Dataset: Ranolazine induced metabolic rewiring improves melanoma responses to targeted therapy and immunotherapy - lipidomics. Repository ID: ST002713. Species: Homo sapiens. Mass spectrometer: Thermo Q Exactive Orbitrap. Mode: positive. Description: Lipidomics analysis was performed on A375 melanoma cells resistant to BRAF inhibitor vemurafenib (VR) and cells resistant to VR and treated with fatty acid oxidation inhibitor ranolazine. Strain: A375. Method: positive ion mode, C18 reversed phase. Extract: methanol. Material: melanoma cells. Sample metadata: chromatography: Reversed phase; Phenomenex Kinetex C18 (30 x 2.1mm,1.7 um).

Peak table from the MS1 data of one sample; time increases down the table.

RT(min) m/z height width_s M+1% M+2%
0.42 747.000 6.5e4 7 - -
0.42 337.199 6.3e4 18 - -
0.42 263.142 6.0e4 7 - -
0.45 399.191 1.3e5 7 - -
0.45 267.121 5.6e4 15 - -
0.45 625.238 4.9e4 96 - -
0.47 335.125 1.2e5 19 - -
0.47 268.986 1.1e5 5 - -
0.47 262.982 9.3e4 15 - -
0.47 420.332 7.5e4 29 - -
0.47 279.121 5.2e4 14 - -
0.47 371.241 5.1e4 6 - -
0.47 698.256 5.0e4 87 - -
0.47 235.131 4.1e4 9 - -
0.47 339.215 4.1e4 9 - -
0.49 435.169 1.9e5 9 29 36
0.49 377.116 1.1e5 8 - -
0.49 299.222 7.8e4 10 - -
0.49 369.189 5.7e4 13 - -
0.49 265.105 4.6e4 9 - -
0.49 379.113 4.2e4 6 - -
0.49 277.142 3.3e4 14 - -
0.51 624.423 1.0e5 10 - -
0.51 215.125 1.0e5 19 - -
0.51 351.178 5.9e4 12 - -
0.51 195.147 4.4e4 12 - -
0.51 158.154 3.3e4 83 - -
0.53 128.107 2.4e5 128 - -
0.53 699.257 3.2e4 69 - -
0.55 337.105 8.2e4 8 - -
0.57 313.238 9.1e4 13 - -
0.57 149.060 3.7e4 79 - -
0.57 315.191 2.0e4 35 - -
0.59 158.165 9.0e4 28 - -
0.59 222.006 2.3e4 17 - -
0.59 167.071 2.0e4 32 - -
0.62 343.296 1.1e5 10 22 -
0.62 240.233 6.0e4 13 - -
0.62 272.259 5.9e4 13 - -
0.62 501.131 4.0e4 8 - -
0.64 480.203 5.3e4 8 - -
0.64 188.176 5.0e4 22 - -
0.64 369.867 3.8e4 39 - -
0.66 521.229 2.0e5 10 34 -
0.66 313.322 1.4e5 9 20 -
0.66 277.176 1.3e5 125 - -
0.66 684.204 4.9e4 86 - -
0.66 463.176 2.2e4 8 - -
0.66 193.159 1.7e4 25 - -
0.68 227.223 8.6e4 32 - -
0.68 502.826 3.1e4 31 - -
0.68 146.118 2.4e4 79 - -
0.68 700.255 2.0e4 38 - -
0.68 628.196 1.6e4 25 - -
0.68 223.206 1.3e4 5 - -
0.70 758.223 3.0e4 78 - -
0.70 660.386 2.4e4 5 - -
0.70 391.849 1.7e4 6 - -
0.72 489.827 1.8e4 16 - -
0.75 398.841 2.5e4 36 - -
0.75 150.128 1.4e4 13 - -
0.77 165.051 8.8e4 72 - -
0.77 642.376 6.5e4 8 43 -
0.77 199.999 3.8e4 82 - -
0.77 385.841 1.6e4 9 - -
0.79 223.064 1.1e5 19 - -
0.79 1006.353 5.3e4 6 - -
0.79 347.885 2.2e4 29 - -
0.79 278.180 1.6e4 13 - -
0.79 760.224 1.5e4 18 - -
0.81 225.043 1.8e4 9 - -
0.83 356.077 3.2e4 47 - -
0.83 142.035 2.0e4 38 - -
0.85 329.269 4.6e4 31 - -
0.85 1032.369 4.3e4 6 - -
0.87 221.118 8.1e4 16 - -
0.87 294.207 6.4e4 14 - -
0.87 299.162 1.9e4 5 - -
0.87 369.263 1.8e4 17 - -
0.90 181.029 1.2e5 78 - -
0.90 140.002 8.4e4 82 - -
0.90 203.107 2.1e4 12 - -
0.90 185.082 1.8e4 17 - -
0.90 153.103 1.5e4 19 - -
0.92 199.002 5.2e4 78 - -
0.92 759.223 2.0e4 40 - -
0.92 355.214 1.9e4 5 - -
0.92 244.191 1.9e4 17 - -
0.92 334.886 1.7e4 36 - -
0.92 299.062 1.7e4 12 - -
0.92 214.253 1.6e4 12 - -
0.92 174.113 1.6e4 19 - -
0.92 153.055 1.5e4 8 - -
0.94 304.300 9.5e4 16 24 -
0.94 361.274 2.9e4 6 - -
0.94 367.247 2.7e4 53 - -
0.94 139.988 2.4e4 59 - -
0.94 345.264 1.8e4 12 - -
0.94 132.143 1.6e4 17 - -
0.94 283.191 1.5e4 29 - -
0.94 229.180 1.5e4 14 - -
0.94 200.023 1.4e4 22 - -
0.96 460.293 5.4e4 14 - -
0.96 319.285 4.9e4 6 - -
0.96 336.311 3.8e4 10 - -
0.96 380.338 3.6e4 5 - -
0.96 363.311 3.3e4 8 - -
0.96 416.266 2.9e4 61 - -
0.98 447.181 2.9e5 8 34 -
0.98 464.208 1.2e5 8 37 -
0.98 341.139 7.1e4 10 - -
0.98 534.286 5.5e4 8 55 -
0.98 468.390 3.8e4 6 - -
0.98 241.086 3.1e4 69 - -
0.98 504.320 3.0e4 6 - -
0.98 260.118 2.5e4 55 - -
0.98 215.165 1.9e4 40 - -
0.98 209.129 1.6e4 25 - -
0.98 202.093 1.6e4 25 - -
1.00 316.285 3.3e4 18 - -
1.00 200.997 2.0e4 43 - -
1.00 151.097 1.5e4 8 - -
1.00 236.165 1.4e4 18 - -
1.03 372.311 1.2e5 7 - -
1.03 254.248 2.8e4 7 - -
1.03 158.013 2.7e4 60 - -
1.03 611.186 1.9e4 30 - -
1.03 432.296 1.7e4 13 - -
1.05 616.464 1.1e5 5 - -
1.05 660.490 6.9e4 5 - -
1.05 207.175 1.5e4 19 - -
1.07 572.438 1.3e5 5 36 -
1.07 371.328 8.8e4 8 - -
1.07 186.080 2.3e4 59 - -
1.07 202.180 2.1e4 52 - -
1.07 200.165 1.5e4 8 - -
1.07 278.181 1.5e4 13 - -
1.09 528.411 1.8e5 7 - -
1.09 445.233 3.1e4 66 - -
1.09 388.254 2.3e4 18 - -
1.09 134.118 1.9e4 36 - -
1.09 436.254 1.8e4 8 - -
1.09 476.306 1.7e4 16 - -
1.11 484.385 2.0e5 5 28 -
1.11 468.309 1.1e5 8 27 -
1.11 620.438 6.4e4 5 - -
1.11 369.228 1.8e4 27 - -
1.14 440.359 2.0e5 5 - -
1.14 576.412 7.7e4 5 - -
1.14 358.222 1.9e4 22 - -
1.14 202.144 1.9e4 46 - -
1.14 192.139 1.8e4 39 - -
1.14 332.207 1.6e4 16 - -
1.16 184.082 1.6e5 89 - -
1.16 396.333 1.3e5 4 - -
1.16 488.359 1.0e5 5 - -
1.16 532.385 9.5e4 5 - -
1.16 280.264 7.4e4 9 - -
1.16 398.327 4.2e4 5 - -
1.16 379.306 3.8e4 8 - -
1.16 493.313 2.3e4 17 - -
1.16 341.269 2.2e4 21 - -
1.16 177.044 2.2e4 59 - -
1.16 177.091 2.0e4 59 - -
1.16 274.274 1.9e4 13 - -
1.16 309.227 1.9e4 44 - -
1.16 169.134 1.8e4 46 - -
1.16 153.103 1.5e4 7 - -
1.18 335.280 7.0e4 5 - -
1.18 244.140 3.8e4 79 - -
1.18 298.275 3.6e4 16 - -
1.18 176.140 2.9e4 74 - -
1.18 188.128 1.9e4 40 - -
1.18 475.266 1.7e4 8 - -
1.20 200.060 1.3e5 92 - -
1.20 524.299 9.0e4 7 30 -
1.20 444.333 8.2e4 5 - -
1.20 345.185 6.6e4 7 - -
1.20 452.313 4.2e4 5 - -
1.20 311.259 3.5e4 47 - -
1.20 291.253 2.6e4 10 - -
1.20 219.211 2.2e4 29 - -
1.20 449.287 2.0e4 10 - -
1.20 231.252 1.9e4 23 - -
1.20 229.108 1.6e4 7 - -
1.22 494.325 1.3e5 10 31 -
1.22 257.211 6.4e4 14 - -
1.22 400.306 4.6e4 5 - -
1.22 399.250 4.2e4 48 - -
1.22 380.256 3.3e4 9 - -
1.22 265.217 3.0e4 79 - -
1.22 215.128 2.8e4 18 - -
1.22 479.320 2.1e4 33 - -
1.22 441.333 2.0e4 9 - -
1.22 467.263 2.0e4 40 - -
1.22 270.251 1.7e4 16 - -
1.22 351.217 1.6e4 9 - -
1.24 297.205 5.8e4 7 - -
1.24 268.264 4.7e4 8 - -
1.24 133.102 1.9e4 29 - -
